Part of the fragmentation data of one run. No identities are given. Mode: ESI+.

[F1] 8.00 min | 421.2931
1. 107.083,4%
2. 109.100,7%
3. 121.103,7%
4. 149.012,5%
5. 149.135,11%
6. 401.342,7%
7. 419.323,12%
8. 421.292,100%

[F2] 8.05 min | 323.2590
1. 85.028,63%
2. 95.084,20%
3. 109.102,19%
4. 186.223,100%
5. 323.259,36%

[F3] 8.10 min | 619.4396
1. 289.944,3%
2. 291.937,2%
3. 309.952,2%
4. 331.955,5%
5. 333.951,2%
6. 349.963,2%
7. 351.961,4%
8. 353.955,2%
9. 391.975,2%
10. 393.970,9%
11. 395.966,2%
12. 413.977,7%
13. 415.973,7%
14. 455.987,9%
15. 457.983,3%
16. 475.993,9%
17. 477.990,18%
18. 478.986,2%
19. 540.006,49%
20. 541.010,4%
21. 558.017,17%
22. 619.440,100%

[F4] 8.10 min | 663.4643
1. 107.052,1%
2. 133.081,1%
3. 184.073,2%
4. 283.267,1%
5. 337.106,1%
6. 337.207,1%
7. 622.030,3%
8. 661.417,1%
9. 661.487,1%
10. 663.465,100%

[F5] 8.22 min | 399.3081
1. 175.017,37%
2. 193.026,5%
3. 231.075,16%
4. 249.094,3%
5. 399.310,100%

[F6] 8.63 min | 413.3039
1. 159.120,4%
2. 337.206,5%
3. 395.380,4%
4. 410.472,29%
5. 411.476,12%
6. 413.303,100%

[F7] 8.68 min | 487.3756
1. 485.360,13%
2. 487.376,100%

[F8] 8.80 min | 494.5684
1. 107.083,4%
2. 133.103,3%
3. 270.316,4%
4. 434.400,51%
5. 435.403,14%
6. 491.376,4%
7. 491.413,6%
8. 492.385,4%
9. 492.441,5%
10. 494.569,100%

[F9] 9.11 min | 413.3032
1. 97.100,4%
2. 410.474,50%
3. 411.475,28%
4. 413.304,100%

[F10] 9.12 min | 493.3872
1. 70.067,3%
2. 142.083,2%
3. 362.188,4%
4. 432.424,3%
5. 434.330,2%
6. 434.399,100%
7. 435.402,33%
8. 436.402,4%
9. 491.366,5%
10. 493.388,49%

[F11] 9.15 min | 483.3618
1. 140.072,85%
2. 168.065,90%
3. 480.544,45%
4. 481.382,100%

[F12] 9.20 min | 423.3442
1. 423.281,8%
2. 423.345,100%

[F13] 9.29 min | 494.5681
1. 431.357,1%
2. 434.399,3%
3. 435.403,2%
4. 473.355,2%
5. 474.363,2%
6. 491.397,26%
7. 492.385,8%
8. 494.566,100%

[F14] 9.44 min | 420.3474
1. 85.101,1%
2. 133.052,1%
3. 135.031,2%
4. 136.039,2%
5. 137.059,2%
6. 150.054,13%
7. 151.060,16%
8. 152.065,1%
9. 153.044,2%
10. 168.065,47%
11. 169.068,3%
12. 402.343,1%
13. 403.360,1%
14. 420.348,100%

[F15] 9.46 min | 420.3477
1. 71.084,1%
2. 85.029,1%
3. 109.100,1%
4. 121.055,1%
5. 122.059,1%
6. 125.058,1%
7. 133.050,1%
8. 135.029,2%
9. 136.039,3%
10. 137.058,2%
11. 147.121,1%
12. 150.054,17%
13. 151.062,21%
14. 152.065,2%
15. 153.046,4%
16. 168.065,58%
17. 169.068,5%
18. 180.994,1%
19. 291.234,1%
20. 403.358,4%
21. 418.345,1%
22. 420.347,100%

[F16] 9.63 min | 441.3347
1. 438.504,73%
2. 439.507,35%
3. 441.333,100%

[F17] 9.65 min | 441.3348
1. 438.504,42%
2. 439.509,19%
3. 441.335,100%

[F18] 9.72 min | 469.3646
1. 95.086,5%
2. 466.538,100%
3. 467.537,50%
4. 469.369,54%

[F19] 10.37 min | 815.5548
1. 184.072,100%
2. 185.078,5%
3. 337.107,6%
4. 447.290,5%
5. 563.368,5%
6. 621.414,5%
7. 815.560,97%

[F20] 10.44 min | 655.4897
1. 190.901,4%
2. 337.103,12%
3. 338.106,9%
4. 375.244,3%
5. 655.492,100%

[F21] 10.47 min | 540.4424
1. 145.028,4%
2. 177.055,20%
3. 178.054,3%
4. 203.053,3%
5. 220.063,2%
6. 236.232,2%
7. 282.277,4%
8. 390.375,5%
9. 498.437,6%
10. 499.433,2%
11. 523.428,2%
12. 537.563,2%
13. 537.618,6%
14. 538.611,2%
15. 540.441,100%

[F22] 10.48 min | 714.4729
1. 533.396,1%
2. 711.433,2%
3. 712.427,2%
4. 714.473,100%

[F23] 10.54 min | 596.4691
1. 137.058,15%
2. 460.414,100%
3. 461.417,28%
4. 462.441,6%

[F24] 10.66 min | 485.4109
1. 163.049,12%
2. 191.080,3%
3. 485.410,100%

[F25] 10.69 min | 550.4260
1. 494.007,2%
2. 548.047,2%
3. 550.427,100%

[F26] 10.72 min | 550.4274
1. 154.048,2%
2. 256.096,1%
3. 298.310,1%
4. 493.986,1%
5. 548.061,2%
6. 550.425,100%

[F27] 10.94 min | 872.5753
1. 87.045,5%
2. 341.195,3%
3. 417.241,5%
4. 475.282,3%
5. 533.327,4%
6. 591.373,3%
7. 649.416,5%
8. 650.419,3%
9. 707.457,5%
10. 870.096,3%
11. 870.597,3%
12. 872.576,100%

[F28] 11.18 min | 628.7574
1. 365.108,7%
2. 447.290,4%
3. 467.806,5%
4. 621.414,9%
5. 626.393,6%
6. 628.762,100%

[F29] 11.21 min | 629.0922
1. 438.291,5%
2. 629.092,100%

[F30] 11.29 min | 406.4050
1. 364.395,14%
2. 365.399,6%
3. 406.405,100%

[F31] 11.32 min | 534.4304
1. 203.050,3%
2. 282.279,3%
3. 318.793,2%
4. 334.812,2%
5. 336.807,3%
6. 365.104,7%
7. 381.807,3%
8. 426.799,1%
9. 444.804,1%
10. 531.382,1%
11. 531.484,2%
12. 532.396,2%
13. 534.431,100%

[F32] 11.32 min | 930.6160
1. 87.047,3%
2. 117.091,4%
3. 200.118,4%
4. 261.171,4%
5. 417.250,3%
6. 475.289,3%
7. 533.327,6%
8. 591.373,3%
9. 649.416,3%
10. 765.505,4%
11. 823.549,4%
12. 908.115,2%
13. 928.636,2%
14. 930.621,100%

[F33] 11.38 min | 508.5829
1. 189.005,5%
2. 203.050,4%
3. 505.337,4%
4. 508.583,100%

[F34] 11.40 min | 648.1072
1. 337.104,100%
2. 338.110,20%
3. 563.382,4%
4. 645.487,4%
5. 648.105,64%

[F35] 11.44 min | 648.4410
1. 331.207,3%
2. 337.104,79%
3. 338.103,10%
4. 380.245,3%
5. 438.289,4%
6. 438.786,3%
7. 447.293,6%
8. 496.329,4%
9. 505.331,3%
10. 621.426,3%
11. 648.439,100%

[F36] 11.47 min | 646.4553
1. 337.059,16%
2. 337.108,100%
3. 380.236,15%
4. 389.251,15%
5. 409.266,16%
6. 438.290,18%
7. 496.323,18%
8. 510.336,18%
9. 632.092,21%

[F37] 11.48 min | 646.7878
1. 87.046,8%
2. 186.124,9%
3. 337.105,100%
4. 338.111,9%
5. 409.266,9%
6. 438.283,17%
7. 447.291,14%
8. 505.325,7%
9. 539.344,7%
10. 632.417,7%

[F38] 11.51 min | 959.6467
1. 87.044,5%
2. 157.123,4%
3. 417.252,4%
4. 707.456,3%
5. 957.172,3%
6. 957.663,9%
7. 959.639,100%

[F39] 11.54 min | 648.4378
1. 337.103,90%
2. 338.105,13%
3. 447.291,5%
4. 648.441,100%

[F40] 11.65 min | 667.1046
1. 117.091,8%
2. 417.246,9%
3. 475.283,8%
4. 481.313,8%
5. 651.445,9%
6. 651.770,12%
7. 652.104,11%
8. 667.101,100%

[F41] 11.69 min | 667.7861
1. 351.233,4%
2. 389.258,6%
3. 452.283,4%
4. 476.283,5%
5. 481.305,5%
6. 591.376,6%
7. 651.442,5%
8. 665.533,4%
9. 667.785,100%

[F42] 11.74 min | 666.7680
1. 423.259,6%
2. 467.308,10%
3. 475.284,7%
4. 533.329,7%
5. 651.438,11%
6. 651.759,8%
7. 652.422,5%
8. 664.496,26%
9. 666.771,100%

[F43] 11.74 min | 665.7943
1. 313.198,35%
2. 409.272,37%
3. 438.292,38%
4. 438.791,33%
5. 467.798,38%
6. 475.287,50%
7. 496.331,31%
8. 510.824,40%
9. 525.359,32%
10. 533.339,35%
11. 651.434,100%
12. 652.098,38%
13. 663.760,36%

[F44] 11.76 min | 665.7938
1. 438.281,65%
2. 495.263,100%
3. 551.325,59%
4. 563.369,88%
5. 651.427,80%
6. 662.752,84%
7. 663.448,76%

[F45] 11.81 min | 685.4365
1. 685.436,100%

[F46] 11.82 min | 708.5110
1. 383.144,2%
2. 439.202,9%
3. 440.206,3%
4. 495.266,55%
5. 496.268,18%
6. 497.263,2%
7. 551.328,85%
8. 552.220,1%
9. 552.332,35%
10. 553.332,7%
11. 607.298,2%
12. 607.391,100%
13. 608.395,40%
14. 609.398,4%
15. 663.454,88%
16. 664.459,50%
17. 665.395,2%
18. 665.456,12%
19. 666.469,2%
20. 687.471,2%
21. 705.813,2%
22. 708.504,4%

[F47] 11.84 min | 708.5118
1. 365.134,4%
2. 439.206,12%
3. 440.206,3%
4. 495.267,65%
5. 496.273,13%
6. 497.270,3%
7. 551.215,2%
8. 551.329,78%
9. 552.333,41%
10. 553.334,4%
11. 607.394,100%
12. 608.395,43%
13. 609.396,12%
14. 663.370,4%
15. 663.455,82%
16. 664.456,40%
17. 665.463,9%
18. 705.473,2%
19. 705.805,2%
20. 708.509,3%

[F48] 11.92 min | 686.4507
1. 394.249,4%
2. 533.328,5%
3. 591.376,3%
4. 670.786,4%
5. 671.117,8%
6. 671.421,3%
7. 671.464,5%
8. 683.444,5%
9. 683.944,3%
10. 684.426,3%
11. 686.452,100%

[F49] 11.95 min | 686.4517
1. 365.211,3%
2. 380.244,3%
3. 389.249,3%
4. 394.243,4%
5. 533.328,5%
6. 671.452,4%
7. 683.437,4%
8. 686.450,100%

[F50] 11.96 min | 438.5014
1. 435.444,4%
2. 438.505,100%

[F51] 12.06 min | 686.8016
1. 409.269,6%
2. 409.769,5%
3. 447.297,4%
4. 467.308,4%
5. 505.333,4%
6. 547.476,5%
7. 670.796,5%
8. 671.116,5%
9. 679.454,5%
10. 683.443,4%
11. 684.442,5%
12. 686.799,100%

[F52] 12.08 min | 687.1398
1. 496.329,6%
2. 621.423,4%
3. 679.465,4%
4. 685.438,37%
5. 687.133,100%

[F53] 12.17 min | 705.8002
1. 365.138,17%
2. 475.282,5%
3. 481.310,7%
4. 641.516,6%
5. 690.128,4%
6. 690.467,9%
7. 690.797,7%
8. 705.797,100%

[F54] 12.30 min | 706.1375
1. 365.137,21%
2. 706.146,100%

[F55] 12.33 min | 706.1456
1. 365.134,11%
2. 366.139,8%
3. 706.150,100%

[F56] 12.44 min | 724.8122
1. 423.262,10%
2. 475.287,7%
3. 685.433,10%
4. 709.794,9%
5. 724.811,100%

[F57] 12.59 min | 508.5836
1. 135.004,9%
2. 508.584,100%

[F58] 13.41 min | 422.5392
1. 131.001,100%
2. 149.011,46%
3. 167.021,35%
4. 266.868,13%

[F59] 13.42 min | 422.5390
1. 112.988,20%
2. 131.002,95%
3. 149.011,100%
4. 164.990,15%
5. 166.986,16%
6. 167.023,34%
7. 289.941,25%
8. 373.950,17%

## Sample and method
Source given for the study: food metagenome
MS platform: maXis
Material: food
Extract: ethanol-water
Method: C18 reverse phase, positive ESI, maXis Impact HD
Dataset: GFOP - Food - Plate1-26;28
Keywords: Food, Global FoodOmics, GFOP, Beverage
MassIVE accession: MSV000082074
